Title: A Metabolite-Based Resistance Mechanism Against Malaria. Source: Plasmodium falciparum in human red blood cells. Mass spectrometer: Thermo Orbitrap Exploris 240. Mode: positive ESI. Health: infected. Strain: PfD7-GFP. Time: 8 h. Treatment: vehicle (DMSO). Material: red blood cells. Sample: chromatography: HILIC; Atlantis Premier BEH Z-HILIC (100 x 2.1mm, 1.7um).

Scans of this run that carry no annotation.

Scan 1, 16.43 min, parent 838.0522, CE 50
m/z | 110.071 | 120.081 | 169.213 | 383.321 | 498.936 | 535.372
Int. | 100 | 48 | 40 | 41 | 37 | 40

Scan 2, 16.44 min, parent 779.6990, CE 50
m/z | 682.641
Int. | 100

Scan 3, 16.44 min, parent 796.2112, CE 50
m/z | 796.269 | 1532.309
Int. | 100 | 80

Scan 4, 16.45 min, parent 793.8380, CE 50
m/z | 84.081 | 99.983 | 110.071 | 134.686 | 144.348 | 159.228 | 159.634 | 232.332
Int. | 50 | 52 | 100 | 53 | 49 | 40 | 47 | 50

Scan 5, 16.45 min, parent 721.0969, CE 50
m/z | 568.350
Int. | 100

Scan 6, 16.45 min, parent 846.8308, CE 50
m/z | 767.454
Int. | 100

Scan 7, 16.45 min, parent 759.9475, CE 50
m/z | 654.359
Int. | 100

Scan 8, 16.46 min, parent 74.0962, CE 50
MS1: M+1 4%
m/z | 46.065 | 74.096
Int. | 12 | 100

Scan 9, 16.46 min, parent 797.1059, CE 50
m/z | 400.161 | 412.221 | 425.219 | 449.251 | 467.187 | 497.212 | 524.246 | 538.226 | 546.258 | 553.310 | 582.296 | 608.130 | 623.341 | 637.328 | 639.352 | 653.364 | 654.357 | 655.362 | 714.361 | 720.400 | 737.382 | 749.437 | 754.404 | 760.430 | 763.447 | 767.439 | 768.432 | 795.423
Int. | 26 | 19 | 18 | 23 | 35 | 21 | 35 | 23 | 25 | 56 | 20 | 21 | 18 | 29 | 19 | 25 | 85 | 36 | 18 | 19 | 18 | 42 | 18 | 25 | 19 | 100 | 32 | 22

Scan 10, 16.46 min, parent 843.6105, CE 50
m/z | 432.559 | 654.358 | 767.452 | 840.461
Int. | 28 | 56 | 100 | 46

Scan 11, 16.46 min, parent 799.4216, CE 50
m/z | 536.260 | 553.311 | 654.352 | 655.361 | 767.435 | 799.431
Int. | 51 | 72 | 79 | 80 | 100 | 94

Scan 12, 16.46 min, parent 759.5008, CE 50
m/z | 488.778 | 654.354 | 655.352 | 756.170
Int. | 59 | 100 | 81 | 79

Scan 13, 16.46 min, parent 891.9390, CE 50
m/z | 460.675 | 553.312 | 554.294 | 654.362 | 655.355 | 722.393 | 767.446 | 806.489 | 839.466 | 866.503
Int. | 39 | 94 | 61 | 97 | 54 | 49 | 100 | 42 | 45 | 54

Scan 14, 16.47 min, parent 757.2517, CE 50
m/z | 400.161 | 467.191 | 471.265 | 538.227 | 553.315 | 583.292 | 592.326 | 599.344 | 607.349 | 654.359 | 655.360 | 693.380 | 694.384 | 742.085 | 750.447 | 754.507
Int. | 28 | 45 | 28 | 37 | 41 | 26 | 29 | 27 | 24 | 100 | 36 | 32 | 27 | 28 | 36 | 39

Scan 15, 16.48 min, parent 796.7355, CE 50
m/z | 441.195 | 445.208 | 467.188 | 476.264 | 494.256 | 499.257 | 527.804 | 538.226 | 553.307 | 566.312 | 593.333 | 637.319 | 654.359 | 655.354 | 663.336 | 693.381 | 708.353 | 749.444 | 764.420 | 767.442 | 768.430 | 772.415
Int. | 20 | 27 | 28 | 27 | 19 | 21 | 18 | 26 | 56 | 24 | 27 | 36 | 68 | 30 | 21 | 28 | 28 | 38 | 22 | 100 | 38 | 22

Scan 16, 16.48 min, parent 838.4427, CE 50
m/z | 110.071 | 120.081 | 137.903 | 220.106 | 271.751 | 536.921
Int. | 100 | 31 | 16 | 15 | 17 | 16

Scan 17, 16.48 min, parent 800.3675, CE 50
m/z | 529.883 | 767.442
Int. | 100 | 97

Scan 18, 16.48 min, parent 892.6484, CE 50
m/z | 553.311 | 623.290 | 654.360 | 749.451 | 767.440 | 768.445 | 819.451 | 866.486 | 876.224
Int. | 56 | 37 | 100 | 41 | 84 | 51 | 42 | 59 | 42

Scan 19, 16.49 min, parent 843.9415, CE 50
m/z | 400.161 | 412.223 | 497.133 | 553.313 | 654.360 | 760.416 | 767.440 | 773.425 | 820.485
Int. | 48 | 41 | 41 | 46 | 100 | 48 | 77 | 46 | 56

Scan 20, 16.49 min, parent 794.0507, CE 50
m/z | 86.096 | 110.071 | 289.972 | 349.823
Int. | 42 | 100 | 50 | 42

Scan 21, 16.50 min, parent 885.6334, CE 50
m/z | 449.613
Int. | 100

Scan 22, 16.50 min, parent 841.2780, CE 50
m/z | 445.211 | 466.281 | 467.189 | 494.269 | 524.247 | 538.228 | 553.309 | 554.297 | 593.330 | 637.323 | 654.356 | 655.362 | 656.369 | 726.389 | 749.441 | 750.436 | 767.444 | 768.443 | 772.425 | 772.932 | 791.416 | 820.485 | 821.477 | 822.389
Int. | 20 | 22 | 31 | 22 | 23 | 33 | 59 | 34 | 23 | 35 | 100 | 40 | 20 | 25 | 30 | 22 | 95 | 33 | 42 | 31 | 25 | 32 | 21 | 22

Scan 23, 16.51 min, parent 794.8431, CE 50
m/z | 84.080 | 110.071 | 158.938 | 188.183 | 487.071
Int. | 100 | 98 | 73 | 87 | 72

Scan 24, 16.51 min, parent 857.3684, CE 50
m/z | 465.291 | 752.996 | 789.978
Int. | 100 | 90 | 87

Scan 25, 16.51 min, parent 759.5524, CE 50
m/z | 405.227 | 507.678 | 628.874 | 637.359 | 654.362 | 697.385
Int. | 61 | 60 | 53 | 57 | 100 | 66

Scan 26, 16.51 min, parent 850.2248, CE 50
m/z | 767.447
Int. | 100

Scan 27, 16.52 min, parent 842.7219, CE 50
m/z | 527.794 | 545.252 | 553.313 | 609.332 | 654.358 | 676.374 | 749.442 | 767.441 | 775.411
Int. | 35 | 38 | 44 | 35 | 83 | 41 | 66 | 100 | 47

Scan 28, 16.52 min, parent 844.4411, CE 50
m/z | 400.164 | 654.367 | 656.369
Int. | 76 | 78 | 100

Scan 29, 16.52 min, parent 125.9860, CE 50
m/z | 84.960 | 91.092 | 96.105 | 108.044
Int. | 100 | 55 | 61 | 73

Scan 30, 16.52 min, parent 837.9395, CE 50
m/z | 93.045 | 110.072 | 120.081 | 129.103 | 410.825
Int. | 36 | 100 | 58 | 36 | 32

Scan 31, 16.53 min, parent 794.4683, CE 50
m/z | 84.081 | 110.071 | 120.081 | 398.022 | 650.697 | 763.633
Int. | 39 | 100 | 41 | 30 | 34 | 32

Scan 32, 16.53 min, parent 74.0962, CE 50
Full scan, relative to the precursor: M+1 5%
m/z | 46.065 | 74.096
Int. | 11 | 100

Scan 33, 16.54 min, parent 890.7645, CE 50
m/z | 400.162 | 441.194 | 445.210 | 467.190 | 524.250 | 538.224 | 546.262 | 553.307 | 554.299 | 607.347 | 637.338 | 654.356 | 655.361 | 656.370 | 693.386 | 749.442 | 750.435 | 767.442 | 768.445 | 772.428 | 772.927 | 773.427 | 791.419 | 813.421 | 820.487 | 839.443 | 851.480 | 866.513
Int. | 23 | 25 | 20 | 31 | 29 | 23 | 20 | 40 | 22 | 21 | 30 | 100 | 31 | 27 | 29 | 32 | 22 | 96 | 51 | 33 | 26 | 21 | 20 | 22 | 30 | 18 | 19 | 42

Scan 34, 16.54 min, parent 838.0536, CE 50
m/z | 414.577 | 423.265 | 427.048 | 465.353 | 482.715 | 484.117 | 490.103 | 534.914 | 554.656 | 584.417 | 586.574 | 589.450 | 605.736 | 617.167 | 669.822 | 674.268 | 724.874 | 757.610 | 760.511 | 771.423 | 809.190
Int. | 80 | 90 | 90 | 92 | 85 | 94 | 97 | 92 | 87 | 74 | 89 | 79 | 83 | 84 | 75 | 88 | 96 | 92 | 100 | 91 | 80

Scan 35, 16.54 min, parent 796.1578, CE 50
m/z | 796.376 | 797.036 | 3680.534 | 4561.608
Int. | 94 | 69 | 85 | 100

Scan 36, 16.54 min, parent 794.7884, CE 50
m/z | 84.081 | 86.097 | 110.071 | 120.081 | 121.053 | 129.103 | 147.855 | 443.060
Int. | 88 | 46 | 100 | 80 | 45 | 40 | 53 | 41

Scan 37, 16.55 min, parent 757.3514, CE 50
m/z | 405.229 | 445.219 | 467.192 | 483.413 | 553.307 | 592.313 | 637.337 | 654.359 | 655.358 | 693.385 | 693.888
Int. | 28 | 28 | 34 | 25 | 37 | 26 | 34 | 100 | 44 | 37 | 30

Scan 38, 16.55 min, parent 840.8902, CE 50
m/z | 441.193 | 445.207 | 466.276 | 467.189 | 476.262 | 497.213 | 524.247 | 538.225 | 553.309 | 554.281 | 563.307 | 607.352 | 637.326 | 654.360 | 655.366 | 656.371 | 693.385 | 708.373 | 732.418 | 749.448 | 750.436 | 767.437 | 768.453 | 772.427 | 813.427 | 820.486 | 821.460 | 831.464
Int. | 27 | 25 | 33 | 30 | 23 | 27 | 45 | 25 | 35 | 24 | 19 | 24 | 25 | 95 | 43 | 34 | 32 | 22 | 19 | 36 | 32 | 100 | 47 | 32 | 32 | 56 | 31 | 26

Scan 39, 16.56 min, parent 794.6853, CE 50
m/z | 536.967
Int. | 100

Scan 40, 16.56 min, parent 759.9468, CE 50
m/z | 467.186 | 540.353 | 757.129
Int. | 80 | 72 | 100

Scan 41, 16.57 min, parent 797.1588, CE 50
m/z | 400.163 | 445.208 | 467.191 | 530.288 | 538.229 | 553.311 | 554.295 | 637.315 | 654.359 | 655.362 | 667.356 | 708.355 | 716.387 | 749.429 | 750.437 | 767.442 | 768.448 | 772.427 | 790.412 | 791.405 | 792.424 | 795.421
Int. | 20 | 19 | 32 | 19 | 40 | 47 | 16 | 26 | 100 | 46 | 17 | 23 | 17 | 21 | 19 | 72 | 37 | 36 | 17 | 19 | 17 | 21

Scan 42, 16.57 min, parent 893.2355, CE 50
m/z | 412.216 | 530.285 | 546.259 | 654.353 | 749.447 | 767.448 | 768.452 | 866.500
Int. | 71 | 51 | 55 | 81 | 65 | 100 | 70 | 64

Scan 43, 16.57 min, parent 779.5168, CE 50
m/z | 412.970 | 441.659 | 447.969 | 453.590 | 463.773 | 467.807 | 481.973 | 548.290 | 561.409 | 565.562 | 629.891 | 630.333 | 717.919
Int. | 77 | 84 | 73 | 67 | 67 | 72 | 75 | 100 | 68 | 78 | 73 | 67 | 71

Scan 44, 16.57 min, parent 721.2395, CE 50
m/z | 558.216 | 654.368
Int. | 65 | 100

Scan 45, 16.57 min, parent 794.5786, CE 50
m/z | 84.081 | 110.071 | 122.837 | 126.019 | 189.091 | 228.104 | 231.219 | 294.795 | 324.253 | 349.422 | 454.945 | 683.709
Int. | 77 | 100 | 35 | 41 | 42 | 40 | 43 | 37 | 43 | 38 | 47 | 41

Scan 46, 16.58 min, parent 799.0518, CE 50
m/z | 401.843 | 553.310 | 654.354 | 693.400 | 767.446 | 772.933
Int. | 54 | 71 | 80 | 56 | 100 | 63

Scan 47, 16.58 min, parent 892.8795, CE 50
m/z | 423.306 | 517.232 | 538.219 | 546.262 | 595.355 | 654.360 | 767.448 | 866.517 | 867.528
Int. | 46 | 46 | 48 | 48 | 46 | 100 | 88 | 63 | 59

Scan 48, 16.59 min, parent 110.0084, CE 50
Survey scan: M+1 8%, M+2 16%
m/z | 44.184 | 52.727 | 54.313 | 65.416 | 68.806 | 74.214 | 102.176 | 102.462
Int. | 84 | 84 | 85 | 100 | 97 | 90 | 82 | 87

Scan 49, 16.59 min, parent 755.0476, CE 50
m/z | 100.081 | 129.002 | 198.986 | 316.076
Int. | 77 | 90 | 100 | 85

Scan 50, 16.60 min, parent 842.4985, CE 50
m/z | 425.214 | 453.209 | 463.679 | 467.189 | 476.264 | 482.233 | 497.213 | 501.263 | 536.292 | 654.361 | 767.446 | 772.402 | 820.476
Int. | 22 | 31 | 20 | 27 | 24 | 22 | 22 | 23 | 23 | 100 | 82 | 30 | 38

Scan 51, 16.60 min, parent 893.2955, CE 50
m/z | 467.193 | 523.453 | 527.529 | 553.315 | 554.302 | 654.358 | 696.345 | 767.456 | 768.446 | 773.424 | 791.421 | 795.416 | 820.483 | 877.466
Int. | 47 | 34 | 32 | 53 | 43 | 100 | 39 | 64 | 42 | 48 | 42 | 39 | 50 | 44
